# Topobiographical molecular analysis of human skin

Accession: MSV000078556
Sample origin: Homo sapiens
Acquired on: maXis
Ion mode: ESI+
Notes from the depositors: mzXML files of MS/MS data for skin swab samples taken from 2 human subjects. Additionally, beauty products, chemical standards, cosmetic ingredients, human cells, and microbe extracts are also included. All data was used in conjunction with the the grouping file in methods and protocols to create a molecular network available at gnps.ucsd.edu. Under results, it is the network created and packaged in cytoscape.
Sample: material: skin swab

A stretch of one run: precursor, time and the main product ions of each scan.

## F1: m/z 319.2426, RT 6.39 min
109.118 (38) | 120.955 (43) | 135.115 (41) | 153.135 (34) | 157.121 (71) | 162.129 (36)
189.050 (34) | 209.191 (31) | 211.211 (28) | 218.125 (34) | 247.243 (79) | 248.246 (50)
265.253 (100) | 280.175 (34) | 283.271 (50) | 285.245 (74) | 297.150 (36) | 299.048 (34)
301.211 (40) | 303.144 (28) | 303.231 (67)

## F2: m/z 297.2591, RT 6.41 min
95.086 (9) | 109.101 (13) | 117.071 (9) | 121.103 (13) | 135.044 (37) | 135.117 (12)
137.133 (12) | 139.117 (10) | 147.117 (18) | 153.128 (78) | 161.096 (100) | 162.099 (16)
165.162 (14) | 169.160 (19) | 183.138 (58) | 219.213 (12) | 233.225 (18) | 234.227 (11)
243.210 (9) | 244.213 (11) | 251.236 (38) | 252.239 (11) | 257.247 (16) | 261.221 (24)
262.228 (9) | 275.260 (11) | 279.232 (57) | 280.236 (30)

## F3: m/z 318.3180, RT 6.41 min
100.082 (18) | 107.085 (51) | 110.104 (27) | 123.116 (25) | 135.120 (16) | 139.116 (19)
139.152 (16) | 143.111 (33) | 149.058 (19) | 149.130 (18) | 153.125 (27) | 153.166 (19)
163.148 (41) | 166.177 (16) | 167.142 (23) | 185.151 (19) | 192.187 (19) | 196.173 (17)
197.189 (20) | 199.173 (31) | 209.187 (30) | 210.189 (17) | 241.225 (26) | 247.243 (46)
248.244 (30) | 265.253 (100) | 281.230 (19) | 283.268 (79)

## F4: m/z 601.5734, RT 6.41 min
109.101 (4) | 110.109 (6) | 111.079 (4) | 111.114 (4) | 121.101 (7) | 125.092 (4)
125.132 (4) | 135.115 (5) | 143.104 (6) | 161.095 (5) | 164.146 (4) | 167.142 (6)
199.167 (6) | 207.139 (4) | 247.244 (5) | 263.237 (4) | 265.252 (22) | 267.064 (4)
268.264 (4) | 283.264 (100) | 283.356 (4) | 284.265 (28) | 285.271 (5) | 296.695 (4)
298.149 (6) | 301.148 (6) | 319.219 (7) | 389.684 (4)

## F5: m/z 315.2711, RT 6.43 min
91.053 (12) | 105.033 (10) | 107.086 (29) | 109.101 (23) | 121.101 (42) | 123.117 (42)
135.045 (11) | 135.117 (44) | 141.128 (11) | 149.060 (66) | 149.132 (34) | 161.095 (13)
165.166 (9) | 167.144 (17) | 205.194 (100) | 206.200 (14) | 209.198 (10) | 223.206 (84)
224.210 (26) | 241.215 (18) | 247.239 (9) | 261.225 (12) | 265.257 (23) | 279.233 (48)
280.240 (10) | 297.244 (77) | 298.245 (24) | 299.248 (11)

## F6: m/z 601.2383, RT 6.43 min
101.058 (25) | 135.114 (26) | 141.114 (28) | 150.140 (24) | 163.072 (25) | 183.140 (22)
185.156 (24) | 199.201 (22) | 233.077 (56) | 246.146 (24) | 247.237 (24) | 261.112 (29)
280.231 (24) | 283.262 (100) | 298.148 (26) | 301.153 (22) | 301.271 (32) | 319.227 (31)
320.228 (26) | 337.237 (27) | 361.190 (24) | 365.135 (34) | 381.090 (34) | 393.319 (31)
427.281 (25) | 450.305 (25) | 459.311 (31) | 597.070 (26)

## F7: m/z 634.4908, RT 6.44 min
105.067 (12) | 121.062 (18) | 129.067 (13) | 134.068 (14) | 146.094 (13) | 169.070 (12)
177.114 (17) | 217.125 (13) | 231.167 (15) | 247.203 (30) | 253.146 (13) | 264.206 (13)
281.242 (21) | 286.156 (13) | 292.236 (13) | 319.225 (100) | 321.222 (13) | 323.252 (42)
337.101 (21) | 337.233 (31) | 339.155 (14) | 409.309 (17) | 471.219 (13) | 557.087 (14)
617.421 (92) | 618.422 (26) | 619.431 (16) | 631.451 (16)

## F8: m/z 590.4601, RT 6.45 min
101.060 (12) | 108.086 (13) | 121.064 (20) | 127.074 (12) | 127.110 (14) | 138.097 (12)
145.063 (13) | 178.106 (12) | 194.123 (12) | 205.197 (13) | 211.129 (21) | 221.138 (20)
226.999 (13) | 229.152 (12) | 243.156 (12) | 257.214 (12) | 277.095 (13) | 291.232 (38)
309.191 (19) | 347.238 (13) | 441.255 (12) | 447.254 (16) | 453.145 (12) | 469.296 (12)
513.075 (12) | 573.399 (100) | 574.401 (38) | 588.360 (16)

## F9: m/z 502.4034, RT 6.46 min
121.067 (9) | 123.120 (5) | 127.148 (6) | 133.087 (9) | 134.103 (8) | 145.103 (7)
165.092 (6) | 221.139 (10) | 237.221 (6) | 248.211 (6) | 257.247 (5) | 291.225 (16)
292.246 (9) | 296.239 (6) | 323.190 (5) | 325.813 (6) | 335.257 (14) | 359.209 (52)
360.217 (12) | 385.847 (6) | 403.793 (6) | 407.338 (19) | 424.356 (9) | 425.368 (8)
465.325 (6) | 485.347 (100) | 486.349 (32) | 487.355 (10)

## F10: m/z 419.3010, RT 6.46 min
101.021 (22) | 105.032 (39) | 154.938 (26) | 163.075 (100) | 164.077 (41) | 171.137 (24)
206.841 (30) | 271.180 (25) | 272.159 (20) | 315.306 (25) | 317.155 (25) | 333.170 (20)
334.145 (23) | 336.158 (23) | 339.164 (23) | 363.207 (22) | 401.220 (22) | 417.187 (17)

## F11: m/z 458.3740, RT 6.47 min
91.051 (8) | 119.082 (8) | 121.062 (15) | 129.067 (8) | 133.085 (17) | 145.089 (9)
166.099 (8) | 177.109 (10) | 209.117 (15) | 210.128 (10) | 211.791 (9) | 235.131 (12)
239.124 (8) | 257.169 (8) | 291.231 (13) | 315.180 (100) | 316.181 (32) | 317.178 (10)
323.234 (10) | 333.146 (10) | 338.063 (8) | 360.190 (8) | 427.273 (8) | 431.082 (8)
433.207 (8) | 441.320 (80) | 442.326 (22) | 455.344 (8)

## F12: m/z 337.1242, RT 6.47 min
121.106 (75) | 126.960 (63) | 141.087 (63) | 151.096 (47) | 173.994 (78) | 178.027 (66)
185.093 (63) | 219.961 (63) | 243.032 (63) | 255.152 (69) | 265.192 (63) | 287.197 (59)
291.132 (59) | 291.217 (75) | 319.275 (100)

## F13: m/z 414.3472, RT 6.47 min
97.056 (5) | 105.032 (4) | 119.088 (4) | 121.069 (5) | 127.150 (5) | 133.084 (12)
135.083 (5) | 158.142 (4) | 163.074 (12) | 165.091 (11) | 177.113 (4) | 183.100 (3)
209.115 (4) | 227.131 (3) | 228.132 (4) | 239.130 (4) | 239.207 (5) | 263.079 (4)
271.154 (100) | 272.155 (12) | 273.217 (4) | 289.215 (4) | 335.266 (4) | 369.169 (4)
371.257 (4) | 387.180 (4) | 397.290 (27) | 398.303 (7)

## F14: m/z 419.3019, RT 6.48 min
105.034 (52) | 106.066 (21) | 111.114 (22) | 141.115 (23) | 148.018 (29) | 163.075 (100)
166.010 (25) | 198.960 (20) | 301.149 (22) | 303.233 (21) | 305.206 (23) | 328.204 (23)
417.186 (23)

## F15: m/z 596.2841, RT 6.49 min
105.034 (45) | 106.031 (7) | 107.038 (5) | 133.086 (10) | 135.078 (5) | 145.063 (5)
149.059 (72) | 150.062 (13) | 161.106 (5) | 163.075 (100) | 164.078 (15) | 193.086 (28)
194.089 (7) | 221.118 (23) | 228.833 (5) | 266.265 (5) | 296.174 (6) | 309.210 (12)
310.202 (7) | 319.220 (9) | 341.100 (38) | 369.130 (13) | 399.140 (8) | 503.309 (5)
563.326 (6) | 564.719 (5) | 571.866 (6) | 581.314 (5)

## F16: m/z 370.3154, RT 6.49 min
95.084 (9) | 121.066 (16) | 127.153 (10) | 131.092 (7) | 139.098 (8) | 146.987 (8)
165.087 (7) | 166.090 (8) | 167.175 (7) | 177.160 (7) | 183.975 (8) | 209.112 (7)
216.908 (8) | 227.127 (100) | 228.133 (11) | 282.145 (7) | 287.200 (7) | 297.215 (7)
299.062 (13) | 309.179 (7) | 324.321 (24) | 325.203 (7) | 325.329 (7) | 329.159 (8)
335.192 (9) | 353.264 (11) | 368.164 (7) | 368.219 (7)

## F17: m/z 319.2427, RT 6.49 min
106.035 (78) | 111.118 (70) | 149.058 (85) | 189.061 (100) | 259.134 (70) | 282.250 (67)
283.154 (89) | 285.242 (89) | 299.130 (67) | 317.196 (56)

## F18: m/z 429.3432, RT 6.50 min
177.010 (100) | 181.085 (77) | 191.106 (62) | 275.166 (77) | 322.202 (73) | 324.329 (50)
369.295 (92) | 387.210 (100) | 395.289 (81) | 399.776 (85) | 413.353 (77)

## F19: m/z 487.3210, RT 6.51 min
97.105 (9) | 133.089 (27) | 134.094 (9) | 141.114 (10) | 155.096 (9) | 161.133 (10)
171.108 (9) | 177.111 (19) | 188.102 (10) | 206.041 (9) | 221.137 (9) | 222.143 (11)
223.993 (10) | 239.148 (38) | 241.188 (10) | 257.243 (18) | 301.276 (14) | 383.139 (16)
401.168 (13) | 407.336 (100) | 408.337 (20) | 419.180 (22) | 444.222 (12) | 449.803 (9)
468.834 (10) | 477.337 (9) | 485.295 (12) | 485.343 (11)

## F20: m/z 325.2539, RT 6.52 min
112.993 (43) | 122.068 (40) | 127.074 (47) | 146.987 (55) | 153.016 (51) | 153.128 (57)
184.016 (49) | 199.028 (40) | 203.986 (49) | 214.026 (83) | 217.037 (49) | 219.034 (47)
244.071 (40) | 265.144 (43) | 265.252 (34) | 283.123 (57) | 285.185 (43) | 285.277 (100)
303.202 (74) | 303.293 (47) | 304.304 (40) | 305.190 (40) | 317.303 (45)

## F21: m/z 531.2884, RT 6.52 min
133.086 (25) | 142.941 (68) | 143.947 (25) | 146.095 (33) | 146.961 (24) | 156.086 (41)
177.116 (23) | 192.146 (25) | 222.033 (27) | 227.131 (27) | 239.086 (24) | 241.114 (34)
257.243 (29) | 258.242 (24) | 276.146 (27) | 283.157 (59) | 327.250 (30) | 339.707 (32)
381.230 (24) | 412.307 (42) | 427.309 (44) | 451.303 (20) | 451.360 (72) | 471.309 (24)
491.329 (46) | 510.364 (19) | 528.318 (25) | 529.356 (100)

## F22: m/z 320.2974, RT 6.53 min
95.083 (6) | 97.101 (5) | 107.020 (6) | 109.100 (5) | 137.132 (10) | 144.064 (5)
145.965 (5) | 149.053 (5) | 153.122 (5) | 158.122 (5) | 173.051 (5) | 179.105 (5)
211.207 (90) | 212.208 (11) | 217.132 (6) | 219.251 (5) | 227.203 (5) | 229.217 (14)
231.073 (5) | 265.240 (6) | 280.112 (5) | 284.907 (6) | 284.964 (5) | 285.242 (100)
286.244 (11) | 303.252 (16) | 313.054 (5) | 318.700 (5)

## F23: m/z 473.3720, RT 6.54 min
113.131 (47) | 133.084 (55) | 135.113 (45) | 141.167 (51) | 144.076 (53) | 155.099 (45)
176.074 (45) | 184.213 (47) | 185.007 (47) | 188.105 (100) | 194.116 (83) | 209.192 (55)
210.119 (45) | 221.130 (57) | 263.163 (45) | 271.261 (47) | 283.166 (53) | 316.252 (47)
349.226 (45) | 351.213 (47) | 362.220 (53) | 367.181 (45) | 373.263 (72) | 383.212 (49)
430.154 (53) | 437.342 (45) | 440.328 (51) | 464.819 (53)

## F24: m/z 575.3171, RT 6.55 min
105.034 (25) | 124.079 (23) | 126.074 (21) | 133.087 (20) | 142.939 (46) | 155.074 (24)
163.075 (100) | 229.161 (20) | 241.151 (20) | 265.108 (44) | 283.114 (24) | 284.163 (28)
287.146 (45) | 315.013 (20) | 319.219 (22) | 333.241 (20) | 337.104 (46) | 341.104 (32)
379.172 (28) | 437.787 (22) | 455.340 (33) | 458.280 (22) | 494.300 (24) | 495.321 (24)
495.357 (37) | 496.424 (24) | 572.466 (23) | 573.397 (23)

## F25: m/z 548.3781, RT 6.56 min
107.088 (9) | 133.092 (10) | 134.092 (11) | 157.086 (10) | 163.074 (9) | 183.214 (9)
209.119 (10) | 221.137 (11) | 228.914 (12) | 230.152 (9) | 257.244 (10) | 261.993 (9)
265.183 (38) | 271.160 (11) | 283.178 (18) | 293.116 (11) | 324.182 (14) | 335.261 (10)
450.267 (10) | 451.363 (100) | 452.366 (48) | 458.796 (10) | 468.390 (99) | 469.394 (33)
470.391 (15) | 495.383 (9) | 530.379 (16) | 546.404 (22)

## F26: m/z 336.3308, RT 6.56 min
106.033 (24) | 107.073 (24) | 127.990 (26) | 133.086 (26) | 151.098 (79) | 152.100 (32)
165.130 (15) | 197.130 (32) | 319.282 (100) | 321.289 (22)

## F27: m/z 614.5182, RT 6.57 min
124.084 (22) | 133.085 (36) | 135.086 (22) | 177.112 (37) | 189.056 (20) | 203.118 (21)
208.133 (20) | 227.245 (26) | 251.816 (22) | 275.829 (23) | 283.176 (29) | 309.169 (22)
319.226 (25) | 321.238 (22) | 333.186 (21) | 337.104 (25) | 338.107 (39) | 353.219 (28)
365.133 (27) | 371.231 (36) | 416.247 (21) | 499.352 (30) | 549.269 (21) | 582.365 (22)
597.458 (100) | 598.403 (22) | 598.461 (55) | 604.605 (28)

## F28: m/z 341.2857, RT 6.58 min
105.033 (18) | 106.041 (10) | 116.070 (10) | 117.056 (10) | 134.988 (10) | 163.074 (100)
164.078 (19) | 173.140 (11) | 210.117 (10) | 227.887 (9) | 257.249 (9) | 284.233 (9)
301.149 (8) | 309.245 (10) | 320.221 (10) | 325.297 (10) | 339.267 (10)

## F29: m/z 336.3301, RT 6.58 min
133.090 (25) | 151.065 (33) | 151.099 (67) | 152.095 (33) | 160.871 (35) | 203.197 (33)
225.083 (35) | 260.268 (33) | 288.074 (40) | 295.186 (33) | 316.034 (42) | 319.286 (100)
320.273 (35)

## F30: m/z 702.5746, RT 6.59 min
119.045 (21) | 134.092 (20) | 157.118 (21) | 177.111 (61) | 191.117 (22) | 212.137 (24)
216.157 (21) | 265.164 (50) | 266.172 (25) | 283.264 (56) | 293.242 (21) | 306.194 (27)
315.281 (27) | 329.874 (38) | 337.102 (32) | 353.201 (27) | 365.138 (53) | 374.021 (25)
391.189 (21) | 416.257 (22) | 429.507 (21) | 451.783 (22) | 455.365 (24) | 602.602 (21)
605.426 (24) | 685.511 (100) | 686.512 (57) | 687.509 (25)

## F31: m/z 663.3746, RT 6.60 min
106.090 (20) | 107.008 (17) | 109.099 (18) | 124.082 (18) | 133.084 (32) | 142.936 (19)
175.097 (20) | 199.124 (17) | 239.085 (23) | 241.094 (17) | 243.150 (17) | 283.263 (58)
285.132 (18) | 322.195 (20) | 330.199 (19) | 331.173 (25) | 333.215 (21) | 337.105 (28)
364.254 (23) | 365.138 (36) | 367.132 (18) | 437.189 (18) | 543.389 (100) | 544.388 (33)
583.439 (20) | 604.991 (22) | 633.161 (20) | 660.514 (28)

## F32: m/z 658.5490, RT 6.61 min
109.103 (6) | 133.085 (17) | 142.937 (7) | 177.114 (22) | 190.123 (11) | 199.131 (6)
211.123 (9) | 221.138 (15) | 242.140 (6) | 265.162 (6) | 266.171 (6) | 283.264 (23)
284.264 (8) | 310.193 (7) | 318.970 (7) | 325.953 (6) | 375.224 (7) | 386.723 (6)
406.984 (7) | 459.279 (18) | 543.387 (8) | 561.398 (100) | 562.402 (19) | 563.408 (13)
564.405 (7) | 578.369 (6) | 641.482 (55) | 642.487 (21)

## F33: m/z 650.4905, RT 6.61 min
102.066 (37) | 124.077 (33) | 133.085 (59) | 135.095 (27) | 155.101 (27) | 161.113 (27)
172.106 (26) | 175.102 (29) | 177.108 (100) | 178.122 (27) | 221.139 (29) | 232.126 (31)
276.153 (27) | 282.162 (26) | 283.261 (76) | 287.173 (29) | 297.236 (37) | 319.247 (26)
325.286 (35) | 337.106 (89) | 338.106 (29) | 339.228 (30) | 409.257 (26) | 469.383 (26)
646.497 (51) | 647.498 (61) | 648.481 (34) | 648.932 (54)

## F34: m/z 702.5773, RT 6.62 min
111.123 (5) | 177.111 (13) | 199.123 (5) | 221.141 (6) | 253.089 (6) | 283.265 (9)
295.172 (5) | 303.195 (5) | 310.207 (6) | 353.223 (6) | 355.267 (5) | 365.139 (5)
373.179 (6) | 417.243 (7) | 431.016 (6) | 482.236 (6) | 503.305 (9) | 520.328 (7)
587.412 (16) | 602.455 (7) | 605.423 (100) | 606.422 (39) | 608.429 (6) | 622.406 (6)
685.507 (13) | 686.510 (9) | 687.515 (6) | 693.364 (5)

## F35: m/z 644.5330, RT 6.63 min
121.095 (14) | 124.078 (30) | 133.086 (52) | 146.094 (14) | 166.087 (16) | 177.113 (35)
178.114 (23) | 257.248 (26) | 265.170 (23) | 280.185 (15) | 283.263 (47) | 284.266 (18)
287.176 (15) | 309.196 (17) | 319.229 (16) | 320.175 (15) | 331.403 (17) | 349.181 (17)
365.134 (17) | 392.791 (15) | 459.277 (20) | 518.892 (15) | 561.398 (36) | 562.401 (32)
563.396 (19) | 627.469 (100) | 628.472 (50) | 642.484 (15)

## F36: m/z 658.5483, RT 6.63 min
133.089 (18) | 134.091 (18) | 144.080 (22) | 146.097 (21) | 184.210 (20) | 186.120 (18)
188.100 (22) | 207.183 (18) | 221.138 (32) | 227.143 (24) | 254.143 (19) | 257.090 (19)
283.265 (41) | 295.705 (21) | 319.222 (40) | 322.956 (22) | 332.968 (22) | 337.104 (26)
339.747 (20) | 363.821 (24) | 397.240 (25) | 397.283 (20) | 478.284 (20) | 525.561 (19)
561.399 (51) | 562.398 (36) | 641.481 (100) | 642.480 (44)

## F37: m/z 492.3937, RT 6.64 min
123.078 (29) | 133.086 (63) | 134.087 (33) | 135.095 (19) | 155.086 (19) | 177.115 (35)
201.049 (20) | 243.180 (23) | 257.251 (25) | 265.163 (25) | 298.749 (20) | 301.266 (24)
309.194 (19) | 327.198 (66) | 351.250 (21) | 363.314 (24) | 392.746 (44) | 393.250 (27)
456.367 (20) | 475.348 (24) | 483.852 (100) | 484.351 (36) | 484.854 (36) | 485.889 (31)
486.332 (43) | 486.827 (21) | 489.359 (27) | 490.328 (39)

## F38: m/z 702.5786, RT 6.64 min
111.070 (6) | 117.088 (6) | 149.102 (6) | 155.104 (7) | 162.119 (6) | 163.079 (6)
184.067 (6) | 192.938 (6) | 210.113 (6) | 221.137 (16) | 252.166 (6) | 265.163 (8)
277.091 (6) | 327.200 (9) | 343.152 (6) | 361.190 (7) | 365.125 (8) | 449.280 (6)
587.411 (11) | 605.425 (100) | 606.425 (52) | 607.429 (13) | 621.402 (6) | 622.401 (7)
627.467 (8) | 685.512 (32) | 686.506 (7) | 687.542 (10)

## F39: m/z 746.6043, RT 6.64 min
133.085 (6) | 177.119 (8) | 227.137 (4) | 234.149 (7) | 254.140 (4) | 258.152 (4)
265.160 (4) | 270.107 (5) | 274.915 (5) | 283.261 (15) | 285.854 (5) | 287.271 (4)
298.165 (4) | 344.885 (4) | 397.244 (6) | 515.329 (6) | 520.324 (4) | 525.338 (5)
535.034 (4) | 547.327 (6) | 557.401 (4) | 573.332 (4) | 631.433 (6) | 646.511 (6)
649.449 (100) | 650.454 (36) | 651.451 (6) | 729.533 (9)

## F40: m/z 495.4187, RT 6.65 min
113.130 (7) | 117.092 (10) | 133.085 (100) | 135.103 (6) | 161.119 (6) | 166.095 (5)
169.195 (23) | 170.196 (6) | 177.112 (48) | 188.101 (8) | 195.119 (7) | 210.118 (9)
213.221 (15) | 221.140 (23) | 222.143 (6) | 232.128 (6) | 239.151 (8) | 257.247 (21)
258.251 (13) | 265.164 (6) | 283.176 (10) | 301.275 (15) | 302.272 (11) | 327.202 (44)
328.203 (13) | 384.232 (6) | 395.228 (9) | 451.366 (10)

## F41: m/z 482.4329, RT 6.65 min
111.112 (7) | 115.074 (6) | 133.086 (32) | 141.112 (13) | 147.103 (8) | 177.111 (12)
181.203 (8) | 183.132 (7) | 195.123 (11) | 221.140 (16) | 222.140 (7) | 230.161 (6)
233.179 (8) | 239.093 (7) | 271.268 (11) | 283.026 (7) | 283.173 (65) | 298.155 (6)
315.295 (8) | 316.302 (6) | 359.243 (7) | 378.334 (7) | 384.236 (8) | 426.147 (8)
461.281 (9) | 465.379 (100) | 466.376 (55) | 467.392 (13)

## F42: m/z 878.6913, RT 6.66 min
95.049 (17) | 133.085 (26) | 221.145 (16) | 233.072 (15) | 239.166 (16) | 283.262 (31)
327.228 (16) | 339.091 (18) | 356.295 (16) | 371.234 (24) | 399.156 (15) | 425.183 (15)
436.249 (16) | 469.542 (15) | 523.380 (16) | 561.285 (15) | 580.346 (16) | 597.318 (15)
658.834 (18) | 683.666 (17) | 689.798 (21) | 781.531 (100) | 782.536 (52) | 783.513 (24)
783.550 (21) | 795.546 (17) | 861.622 (27) | 862.590 (24)

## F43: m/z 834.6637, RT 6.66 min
108.090 (19) | 113.061 (22) | 133.086 (92) | 149.058 (20) | 178.117 (20) | 204.176 (27)
221.133 (24) | 266.166 (19) | 283.264 (52) | 316.295 (26) | 441.271 (19) | 485.302 (20)
492.242 (20) | 546.416 (19) | 560.291 (19) | 560.866 (19) | 625.425 (24) | 719.496 (26)
731.545 (23) | 733.539 (27) | 737.504 (100) | 738.510 (54) | 743.892 (19) | 761.493 (21)
761.565 (21) | 777.398 (20) | 817.586 (54) | 818.583 (23)

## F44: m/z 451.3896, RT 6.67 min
105.069 (7) | 111.117 (7) | 113.135 (7) | 127.146 (9) | 133.086 (100) | 134.092 (20)
151.098 (8) | 169.195 (22) | 177.111 (56) | 178.118 (14) | 179.123 (8) | 192.138 (7)
195.124 (13) | 213.220 (18) | 221.138 (16) | 239.147 (13) | 253.136 (8) | 257.248 (34)
265.166 (16) | 283.175 (62) | 301.274 (26) | 302.274 (9) | 307.677 (7) | 351.197 (13)
363.313 (9) | 407.337 (33) | 408.345 (11) | 442.801 (7)

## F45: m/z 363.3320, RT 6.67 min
89.060 (6) | 105.038 (5) | 106.035 (7) | 107.070 (11) | 111.114 (6) | 113.134 (9)
123.041 (6) | 127.148 (6) | 133.086 (64) | 134.088 (9) | 151.070 (6) | 151.095 (14)
163.077 (8) | 164.079 (9) | 169.196 (19) | 176.185 (6) | 177.111 (30) | 194.027 (6)
195.123 (100) | 196.130 (6) | 197.127 (5) | 213.211 (8) | 223.148 (8) | 257.246 (12)
301.265 (6) | 319.284 (10) | 361.205 (5) | 361.239 (6)

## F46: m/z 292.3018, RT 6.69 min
107.069 (100) | 108.071 (5) | 111.117 (5) | 117.079 (6) | 127.076 (5) | 127.143 (11)
169.196 (14) | 213.223 (5) | 239.179 (6) | 272.215 (5) | 275.260 (36) | 276.264 (7)

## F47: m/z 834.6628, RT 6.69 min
124.082 (56) | 133.085 (86) | 173.166 (49) | 231.191 (53) | 245.817 (56) | 267.174 (44)
268.161 (49) | 285.262 (44) | 312.252 (44) | 345.219 (56) | 375.294 (47) | 385.289 (49)
394.203 (47) | 422.339 (49) | 431.285 (56) | 441.267 (47) | 458.987 (56) | 492.710 (67)
503.809 (51) | 507.090 (47) | 511.172 (44) | 573.336 (53) | 700.397 (53) | 800.455 (49)
815.198 (44) | 817.580 (100) | 818.597 (47) | 833.142 (70)

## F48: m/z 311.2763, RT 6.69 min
98.102 (23) | 107.086 (27) | 109.100 (20) | 111.076 (32) | 111.118 (47) | 113.095 (27)
121.064 (23) | 121.098 (27) | 135.117 (51) | 137.131 (25) | 138.953 (23) | 139.113 (27)
149.063 (28) | 149.131 (23) | 165.092 (23) | 197.127 (31) | 210.171 (25) | 237.224 (20)
241.101 (25) | 297.225 (23) | 309.203 (100)

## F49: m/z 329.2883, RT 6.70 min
97.065 (7) | 99.080 (6) | 105.033 (7) | 105.073 (6) | 107.084 (8) | 109.101 (18)
119.085 (12) | 121.101 (25) | 123.115 (28) | 125.096 (23) | 135.117 (50) | 137.131 (17)
139.113 (7) | 141.126 (6) | 143.103 (6) | 149.061 (44) | 149.132 (19) | 153.127 (14)
163.145 (13) | 219.211 (79) | 220.213 (16) | 237.221 (100) | 238.224 (22) | 255.230 (15)
311.258 (86) | 312.260 (17) | 313.262 (8) | 327.200 (7)

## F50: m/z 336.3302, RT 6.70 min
95.049 (6) | 107.067 (8) | 113.127 (6) | 133.085 (34) | 137.098 (7) | 151.095 (100)
152.100 (5) | 153.102 (5) | 169.194 (5) | 182.098 (7) | 214.226 (8) | 257.250 (11)
319.286 (35) | 320.287 (19)

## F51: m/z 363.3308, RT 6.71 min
97.103 (26) | 105.033 (40) | 107.070 (29) | 133.084 (100) | 151.097 (28) | 163.074 (44)
164.080 (90) | 177.110 (26) | 195.122 (86) | 201.165 (31) | 203.180 (26) | 214.220 (26)
219.166 (26) | 222.146 (42) | 301.156 (29) | 309.200 (31) | 321.236 (18) | 325.193 (64)
328.053 (29) | 331.121 (31)
